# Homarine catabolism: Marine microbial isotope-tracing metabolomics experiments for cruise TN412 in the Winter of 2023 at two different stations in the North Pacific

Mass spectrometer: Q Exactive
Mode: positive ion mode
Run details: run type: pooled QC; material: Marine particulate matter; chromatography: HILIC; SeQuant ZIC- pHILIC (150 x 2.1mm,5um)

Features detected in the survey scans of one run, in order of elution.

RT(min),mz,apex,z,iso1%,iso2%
17.45,85.077,7.4e4,-,-,-
17.45,60.064,6.4e4,-,-,-
17.51,196.961,3.5e4,-,-,-
17.53,94.546,1.3e5,-,-,-
17.59,241.019,2.0e5,-,-,-
17.59,240.022,1.7e5,1,11,-
17.61,92.037,2.6e5,-,-,-
17.62,282.030,5.9e4,-,-,-
17.62,498.950,5.4e4,-,-,-
17.62,454.960,3.2e4,-,-,-
17.64,101.028,3.5e4,-,-,-
17.65,543.941,3.2e4,-,-,-
17.68,94.546,1.4e5,-,-,-
17.70,221.023,3.6e4,-,-,-
17.71,83.061,2.8e5,-,-,-
17.71,101.071,6.9e4,-,-,-
17.71,308.990,4.6e4,-,-,-
17.73,99.056,9.1e4,-,-,-
17.73,140.082,6.1e4,-,-,-
17.76,122.072,7.6e4,-,-,-
17.77,85.077,1.3e5,-,-,-
17.77,103.087,6.7e4,-,-,-
17.79,74.061,2.0e5,-,-,-
17.80,77.039,5.6e4,-,-,-
17.82,167.047,6.4e4,-,-,-
17.82,97.076,6.1e4,-,-,-
17.82,113.109,6.0e4,-,-,-
17.84,98.072,3.0e5,-,-,-
17.85,73.532,6.2e4,-,-,-
17.85,73.077,5.4e4,-,-,-
17.85,279.001,3.7e4,-,-,-
17.88,296.046,2.8e5,-,-,-
17.88,605.893,3.4e4,-,-,-
17.90,165.067,3.3e5,-,-,-
17.90,83.061,2.8e5,-,-,-
17.91,140.004,3.7e5,-,-,-
17.91,124.051,4.3e4,-,-,-
17.91,178.123,3.6e4,-,-,-
17.93,126.066,3.9e4,-,-,-
17.96,84.056,9.3e4,-,-,-
17.97,125.071,6.4e4,-,-,-
17.99,102.022,3.0e5,-,-,-
18.05,83.061,2.7e5,-,-,-
18.05,98.072,2.6e5,-,-,-
18.05,88.076,2.3e5,-,-,-
18.05,101.028,3.6e4,-,-,-
18.07,74.061,1.6e5,-,-,-
18.07,95.044,1.6e5,-,-,-
18.08,397.971,3.8e4,-,-,-
18.11,336.326,3.9e4,-,-,-
18.13,256.263,1.7e5,-,-,-
18.14,104.071,3.3e5,-,-,-
18.14,95.050,2.3e5,-,-,-
18.19,83.038,6.7e4,-,-,-
18.22,83.536,8.5e4,-,-,-
18.30,73.532,5.6e4,-,-,-
18.33,94.546,1.3e5,-,-,-
18.36,137.082,3.5e4,-,-,-
18.41,124.051,3.6e4,-,-,-
18.42,95.044,1.6e5,-,-,-
18.42,228.196,9.8e4,-,-,-
18.45,94.546,1.2e5,-,-,-
18.47,83.061,2.4e5,-,-,-
18.47,75.056,2.2e5,-,-,-
18.48,197.995,5.3e4,-,-,-
18.50,84.012,3.7e5,-,-,-
18.50,95.050,2.3e5,-,-,-
18.50,147.113,4.2e4,-,-,-
18.56,60.064,8.2e4,-,-,-
18.56,77.039,7.3e4,-,-,-
18.56,83.039,3.5e4,-,-,-
18.58,130.086,4.0e4,-,-,-
18.59,139.988,3.3e4,-,-,-
18.62,98.072,2.4e5,-,-,-
18.62,86.061,1.0e5,-,-,-
18.66,75.056,2.1e5,-,-,-
18.67,60.045,2.0e5,-,-,-
18.72,94.546,1.2e5,-,-,-
18.73,75.056,2.6e5,-,-,-
18.73,84.056,8.4e4,-,-,-
18.78,118.035,2.1e5,-,-,-
18.78,98.978,4.7e4,-,-,-
18.87,60.064,8.7e4,-,-,-
18.93,74.061,1.1e5,-,-,-
19.00,279.159,4.0e4,-,-,-
19.01,96.089,9.1e4,-,-,-
19.01,396.970,6.0e4,-,-,-
19.03,98.072,2.3e5,-,-,-
19.03,159.022,4.0e4,-,-,-
19.04,95.050,2.7e5,-,-,-
19.04,75.056,2.3e5,-,-,-
19.04,88.076,2.1e5,-,-,-
19.04,94.546,1.2e5,-,-,-
19.04,96.045,6.1e4,-,-,-
19.06,102.022,3.0e5,-,-,-
19.06,91.055,9.5e4,-,-,-
19.06,112.062,8.7e4,-,-,-
19.06,146.980,7.1e4,-,-,-
19.06,103.051,5.6e4,-,-,-
19.06,124.051,3.6e4,-,-,-
19.07,166.071,3.9e4,-,-,-
19.09,95.050,2.5e5,-,-,-
19.09,77.039,8.4e4,-,-,-
19.09,70.066,6.3e4,-,-,-
19.12,262.888,3.6e4,-,-,-
19.14,94.546,1.1e5,-,-,-
19.14,320.929,4.6e4,-,-,-
19.15,60.058,4.2e4,-,-,-
19.17,303.902,1.9e5,-,-,-
19.17,321.913,4.7e4,-,-,-
19.18,344.929,1.1e5,-,-,-
19.18,274.959,8.8e4,-,-,-
19.18,325.884,3.4e4,-,-,-
19.20,98.072,2.4e5,1,7,-
19.20,448.951,7.6e4,1,19,-
19.21,304.903,3.4e4,-,-,-
19.24,319.114,3.2e4,-,-,-
19.27,83.018,6.1e4,-,-,-
19.32,75.056,2.2e5,-,-,-
19.32,367.094,1.7e5,-,-,-
19.32,77.039,7.4e4,-,-,-
19.34,95.050,2.6e5,-,-,-
19.34,102.092,1.4e5,-,-,-
19.34,134.999,6.6e4,-,-,-
19.34,150.027,3.3e4,-,-,-
19.35,60.064,9.6e4,-,-,-
19.35,648.885,4.1e4,-,-,-
19.37,175.119,3.6e5,-,-,-
19.38,96.089,8.2e4,-,-,-
19.40,98.072,2.2e5,-,-,-
19.41,84.012,3.3e5,-,-,-
19.41,500.949,3.5e4,1,48,-
19.41,221.023,3.3e4,-,-,-
19.43,499.952,3.5e4,-,-,-
19.44,60.058,4.0e4,-,-,-
19.46,102.022,2.9e5,-,-,-
19.46,649.883,4.6e4,-,-,-
19.51,95.050,2.6e5,-,-,-
19.54,94.546,1.2e5,-,-,-
19.55,84.012,3.6e5,-,-,-
19.60,83.061,2.5e5,-,-,-
19.60,733.850,3.8e4,-,-,-
19.63,75.056,2.3e5,-,-,-
19.68,94.546,1.2e5,-,-,-
19.68,111.039,3.6e4,-,-,-
19.71,112.051,3.4e4,-,-,-
19.74,92.037,2.0e5,-,-,-
19.74,88.076,1.9e5,-,-,-
19.79,71.030,3.5e4,-,-,-
19.80,95.050,3.0e5,-,-,-
19.85,102.022,2.8e5,-,-,-
19.86,118.035,2.2e5,-,-,-
19.88,93.070,5.1e4,-,-,-
19.88,337.899,3.7e4,-,-,-
19.89,94.546,1.1e5,-,-,-
19.91,77.039,8.4e4,-,-,-
19.99,91.055,8.8e4,-,-,-
20.00,177.055,4.7e4,-,-,-
20.03,104.071,3.2e5,-,-,-
20.03,167.047,7.4e4,-,-,-
20.03,392.287,4.2e4,-,-,-
20.05,124.051,3.7e4,-,-,-
20.07,542.940,3.5e4,-,-,-
20.08,112.062,4.5e4,-,-,-
20.10,95.050,2.9e5,-,-,-
20.11,75.056,2.5e5,-,-,-
20.13,77.039,7.9e4,-,-,-
20.14,102.022,3.2e5,-,-,-
20.16,134.999,7.3e4,-,-,-
20.20,95.050,2.7e5,-,-,-
20.20,475.934,3.4e4,-,-,-
20.25,523.896,3.2e4,-,-,-
20.28,73.532,5.4e4,-,-,-
20.30,94.546,1.2e5,-,-,-
20.39,95.050,2.9e5,-,-,-
20.47,94.546,1.2e5,-,-,-
20.48,114.956,6.0e4,-,-,-
20.50,84.012,3.6e5,-,-,-
20.50,88.076,2.1e5,-,-,-
20.51,109.102,3.9e4,-,-,-
20.55,102.022,2.9e5,-,-,-
20.55,95.050,2.7e5,-,-,-
20.56,60.045,2.2e5,-,-,-
20.59,98.072,2.1e5,-,-,-
20.59,102.092,1.3e5,-,-,-
20.59,199.169,4.3e4,-,-,-
20.61,96.081,3.4e4,-,-,-
20.62,223.096,4.1e4,-,-,-
20.62,353.936,3.2e4,-,-,-
20.67,102.022,3.1e5,-,-,-
20.67,118.035,2.3e5,-,-,-
20.67,116.989,8.5e4,-,-,-
20.68,84.012,3.6e5,-,-,-
20.68,94.546,1.1e5,-,-,-
20.68,605.892,3.3e4,-,-,-
20.70,140.004,3.5e5,-,-,-
20.72,77.039,7.9e4,-,-,-
20.72,117.989,4.0e4,-,-,-
20.72,153.091,3.3e4,-,-,-
20.75,95.050,2.9e5,-,-,-
20.75,125.020,9.1e4,1,13,-
20.78,112.062,4.7e4,-,-,-
20.78,102.034,4.7e4,-,-,-
20.78,166.071,4.2e4,-,-,-
20.78,228.232,3.7e4,-,-,-
20.81,72.081,1.1e5,-,-,-
20.82,75.056,2.7e5,-,-,-
20.82,83.061,2.6e5,-,-,-
20.82,92.037,1.9e5,-,-,-
20.84,62.061,1.8e5,-,-,-
20.87,103.087,2.5e5,-,-,-
20.87,74.061,2.2e5,-,-,-
20.87,87.092,5.3e4,-,-,-
20.90,104.071,2.4e5,-,-,-
20.90,95.061,6.7e4,-,-,-
20.90,199.180,4.0e4,-,-,-
20.92,94.546,1.3e5,-,-,-
20.92,119.082,8.5e4,-,-,-
20.93,83.039,3.7e4,-,-,-
20.95,95.050,2.6e5,-,-,-
20.95,83.038,7.3e4,-,-,-
21.03,103.087,1.3e5,-,-,-
21.03,111.092,6.3e4,-,-,-
21.03,70.066,5.6e4,-,-,-
21.07,75.056,2.7e5,-,-,-
21.07,104.071,2.6e5,-,-,-
21.09,73.077,6.2e4,-,-,-
21.10,88.076,2.1e5,-,-,-
21.14,77.039,6.3e4,-,-,-
21.14,112.051,4.8e4,-,-,-
21.14,126.066,4.5e4,-,-,-
21.15,113.071,1.5e5,-,-,-
21.15,136.087,5.1e4,-,-,-
21.15,119.082,3.8e4,-,-,-
21.18,74.061,3.2e5,-,-,-
21.18,500.949,4.2e4,-,-,-
21.20,75.056,2.7e5,-,-,-
21.22,95.050,2.8e5,-,-,-
21.26,83.061,2.7e5,-,-,-
21.26,86.061,1.2e5,-,-,-
21.30,112.062,5.9e4,-,-,-
21.31,83.038,6.9e4,-,-,-
21.33,70.066,7.2e4,-,-,-
21.33,77.039,6.4e4,-,-,-
21.33,127.087,3.7e4,-,-,-
21.34,100.076,1.4e5,-,-,-
21.34,139.988,3.3e4,-,-,-
21.36,84.056,1.4e5,-,-,-
21.36,96.045,4.7e4,-,-,-
21.37,74.061,3.3e5,-,-,-
21.37,95.050,3.1e5,-,-,-
21.37,104.071,2.5e5,-,-,-
21.37,88.076,2.4e5,-,-,-
21.37,114.956,5.9e4,-,-,-
21.37,180.044,3.2e4,-,-,-
21.39,75.056,2.7e5,-,-,-
21.40,97.076,9.6e4,-,-,-
21.47,236.953,3.2e4,-,-,-
21.50,122.072,1.3e5,-,-,-
21.50,83.536,9.9e4,-,-,-
21.50,123.067,5.7e4,-,-,-
21.53,84.012,3.5e5,-,-,-
21.54,85.077,3.0e5,-,-,-
21.54,83.039,4.5e4,-,-,-
21.54,98.978,3.2e4,-,-,-
21.56,74.061,3.3e5,-,-,-
21.57,93.022,1.6e5,-,-,-
21.59,104.071,2.6e5,-,-,-
21.59,120.024,6.7e4,-,-,-
21.60,102.022,3.2e5,-,-,-
21.60,95.050,3.2e5,-,-,-
21.60,118.035,2.1e5,-,-,-
21.62,95.019,5.7e4,-,-,-
21.65,103.087,1.3e5,-,-,-
21.65,176.093,5.5e4,-,-,-
21.67,94.546,1.3e5,-,-,-
21.70,83.061,2.1e5,-,-,-
21.70,119.082,8.8e4,-,-,-
21.70,87.092,4.5e4,-,-,-
21.70,152.082,4.2e4,-,-,-
21.70,126.103,3.2e4,-,-,-
21.78,71.030,4.0e4,-,-,-
21.81,83.061,2.4e5,-,-,-
21.87,60.045,2.3e5,-,-,-
21.87,111.056,8.5e4,-,-,-
21.87,604.895,3.4e4,-,-,-
21.89,95.050,3.5e5,-,-,-
21.89,112.051,4.5e4,-,-,-
21.90,74.061,3.5e5,-,-,-
21.90,86.061,1.2e5,-,-,-
21.90,112.062,8.3e4,-,-,-
21.90,96.056,4.3e4,-,-,-
21.90,120.056,3.4e4,-,-,-
21.92,87.056,7.2e4,-,-,-
21.93,100.112,5.4e4,-,-,-
21.96,100.040,3.4e4,-,-,-
22.01,95.050,3.2e5,-,-,-
22.01,75.056,2.6e5,-,-,-
22.03,103.087,1.7e5,-,-,-
22.06,94.546,1.2e5,-,-,-
22.06,98.060,3.4e4,-,-,-
22.09,85.077,3.6e5,-,-,-
22.09,140.004,3.4e5,-,-,-
22.09,84.012,3.4e5,-,-,-
22.09,103.087,1.6e5,-,-,-
22.09,119.082,7.8e4,-,-,-
22.09,95.061,7.3e4,-,-,-
22.09,87.092,4.9e4,-,-,-
22.12,77.039,8.6e4,-,-,-
22.13,605.892,3.4e4,-,-,-
22.20,83.038,6.4e4,-,-,-
22.21,75.056,2.5e5,-,-,-
22.23,83.061,2.3e5,-,-,-
22.23,125.082,6.4e4,-,-,-
22.24,104.071,2.6e5,-,-,-
22.26,103.087,8.2e4,-,-,-
22.27,85.077,2.4e5,-,-,-
22.29,83.061,2.0e5,-,-,-
22.29,116.989,9.0e4,-,-,-
22.29,151.098,3.3e4,-,-,-
22.35,84.012,3.4e5,-,-,-
22.41,75.056,2.5e5,-,-,-
22.41,83.039,4.1e4,-,-,-
22.43,93.022,1.6e5,-,-,-
22.44,88.076,2.0e5,-,-,-
22.44,83.038,5.8e4,-,-,-
22.47,94.546,1.1e5,-,-,-
22.54,75.056,2.6e5,-,-,-
22.62,118.035,2.7e5,-,-,-
22.63,83.038,6.9e4,-,-,-
22.65,84.056,1.7e5,-,-,-
22.66,103.087,1.3e5,-,-,-
22.66,112.062,7.4e4,-,-,-
22.69,84.012,3.4e5,-,-,-
22.71,138.066,5.1e4,-,-,-
22.72,108.056,4.7e4,-,-,-
22.74,83.061,3.0e5,-,-,-
22.75,143.040,1.5e5,-,-,-
22.75,110.072,1.3e5,-,-,-
22.75,97.076,1.0e5,-,-,-
22.75,111.056,8.3e4,-,-,-
22.75,111.067,4.9e4,-,-,-
22.75,149.082,3.4e4,-,-,-
22.77,75.056,3.0e5,-,-,-
22.77,104.071,2.4e5,-,-,-
22.77,73.077,1.4e5,-,-,-
22.77,99.056,1.4e5,-,-,-
22.77,94.546,1.2e5,-,-,-
22.77,125.071,8.5e4,-,-,-
22.77,69.045,6.8e4,-,-,-
22.77,137.082,5.6e4,-,-,-
22.77,102.067,5.1e4,-,-,-
22.77,116.082,4.1e4,-,-,-
22.77,166.098,3.8e4,-,-,-
22.77,130.098,3.6e4,-,-,-
22.78,88.076,2.3e5,-,-,-
22.78,83.038,5.8e4,-,-,-
22.78,112.051,4.2e4,-,-,-
22.78,542.940,3.7e4,-,-,-
22.82,118.086,3.3e5,-,-,-
22.83,124.051,4.6e4,-,-,-
22.83,119.082,4.5e4,-,-,-
22.85,91.055,5.8e4,-,-,-
22.85,167.068,3.2e4,-,-,-
22.88,118.086,3.3e5,-,-,-
22.91,83.061,2.6e5,-,-,-
22.91,87.092,9.7e4,-,-,-
22.91,109.076,3.5e4,-,-,-
22.92,75.056,2.8e5,-,-,-
22.92,117.066,6.4e4,-,-,-
22.92,141.114,4.2e4,-,-,-
22.94,69.045,8.1e4,-,-,-
22.94,76.076,3.4e4,-,-,-
22.95,128.954,2.1e5,-,-,-
22.95,97.076,1.3e5,-,-,-
22.95,111.092,6.1e4,-,-,-
22.95,117.103,3.9e4,-,-,-
22.95,126.103,3.2e4,-,-,-
22.95,186.944,3.2e4,-,-,-
23.02,118.035,3.4e5,-,-,-
23.02,314.997,1.1e5,-,-,-
23.02,83.038,8.3e4,-,-,-
23.02,142.061,6.4e4,-,-,-
23.03,94.546,1.4e5,-,-,-
23.03,100.051,4.8e4,-,-,-
23.03,416.978,3.9e4,-,-,-
23.05,503.912,4.4e4,-,-,-
23.09,113.116,3.4e5,-,-,-
23.09,118.086,2.6e5,-,-,-
23.09,605.893,4.0e4,-,-,-
23.11,142.002,1.2e5,-,-,-
23.11,271.008,5.8e4,-,-,-
23.11,647.883,4.3e4,-,-,-
23.14,603.893,3.8e4,-,-,-
23.15,217.006,8.2e4,-,-,-
23.17,83.038,1.2e5,-,-,-
23.20,83.039,6.5e4,-,-,-
23.23,102.034,3.5e4,-,-,-
23.25,155.982,2.2e5,-,-,-
23.25,216.005,1.8e5,-,-,-
